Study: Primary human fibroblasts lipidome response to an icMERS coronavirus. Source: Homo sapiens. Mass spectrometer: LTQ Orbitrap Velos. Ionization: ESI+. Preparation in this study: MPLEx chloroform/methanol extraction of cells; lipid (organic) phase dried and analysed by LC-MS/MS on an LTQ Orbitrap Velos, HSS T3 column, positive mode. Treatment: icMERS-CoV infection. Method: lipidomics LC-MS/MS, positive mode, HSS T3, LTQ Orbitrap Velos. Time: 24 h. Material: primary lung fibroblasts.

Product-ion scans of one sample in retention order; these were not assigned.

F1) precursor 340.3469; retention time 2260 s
[323.3699, 100]
[322.3751, 49]
[185.2222, 6]
[84.0507, 4]
[138.9077, 3]
[303.3398, 3]
[164.0866, 3]
[224.8734, 3]
[209.2579, 3]
[241.2603, 3]

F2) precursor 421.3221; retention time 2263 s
[376.4390, 100]
[403.4597, 67]
[127.0618, 34]
[277.2576, 34]
[276.1441, 28]
[275.0626, 17]
[295.3140, 17]
[128.0946, 12]
[262.2153, 10]
[85.0749, 10]

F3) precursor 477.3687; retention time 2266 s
[459.5329, 100]
[460.4396, 25]
[468.8894, 21]
[441.4712, 17]
[421.4784, 17]
[393.3652, 14]
[102.1324, 13]
[417.8441, 11]
[445.8610, 8]
[257.2539, 7]

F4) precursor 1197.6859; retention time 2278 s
[1179.7758, 100]
[884.6862, 52]
[336.0503, 12]
[744.6271, 2]

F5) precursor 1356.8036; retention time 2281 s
[1197.8115, 100]
[1338.8430, 82]
[494.9644, 50]
[862.6441, 33]
[1236.7867, 22]
[1227.8491, 20]
[952.5865, 14]
[1170.5990, 13]
[1273.4600, 11]
[1326.1674, 5]

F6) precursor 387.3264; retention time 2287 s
[201.0765, 100]
[369.4321, 96]
[173.0488, 12]
[219.1115, 7]
[370.3706, 5]
[327.1373, 4]
[295.2820, 4]
[257.2988, 3]
[221.0719, 3]
[329.2084, 2]

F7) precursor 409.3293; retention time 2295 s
[391.4266, 100]
[151.1410, 11]
[165.1482, 9]
[349.2784, 8]
[193.1931, 7]
[123.0934, 7]
[350.3732, 5]
[179.2199, 5]
[135.1231, 5]
[139.1320, 4]

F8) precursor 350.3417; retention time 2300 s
[332.3062, 100]
[333.2729, 32]
[276.1964, 13]
[125.1107, 12]
[233.2609, 9]
[153.0764, 8]
[246.2904, 8]
[348.1486, 8]
[320.0052, 7]
[141.0649, 6]

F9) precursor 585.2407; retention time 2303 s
[568.2949, 100]
[567.4915, 24]
[211.2315, 22]
[340.0928, 19]
[566.4846, 5]
[453.4271, 4]
[475.4774, 4]
[272.2814, 4]
[552.6422, 4]
[542.8276, 3]

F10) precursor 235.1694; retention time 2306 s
[118.0483, 100]
[217.1508, 23]
[179.1212, 12]
[177.0996, 12]
[193.0299, 6]
[200.1591, 4]
[175.1546, 2]
[207.1178, 2]
[191.1063, 2]
[69.9506, 2]

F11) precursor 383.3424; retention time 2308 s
[365.2860, 100]
[341.0406, 32]
[322.9357, 30]
[323.9294, 25]
[299.2408, 17]
[313.2562, 14]
[337.3267, 13]
[366.4154, 12]
[267.2755, 11]
[123.1355, 11]

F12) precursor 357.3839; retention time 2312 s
[312.3258, 100]
[212.2382, 74]
[128.9530, 72]
[336.3994, 64]
[141.1194, 55]
[297.7483, 54]
[180.9441, 53]
[176.9580, 52]
[191.0064, 51]
[93.0378, 46]
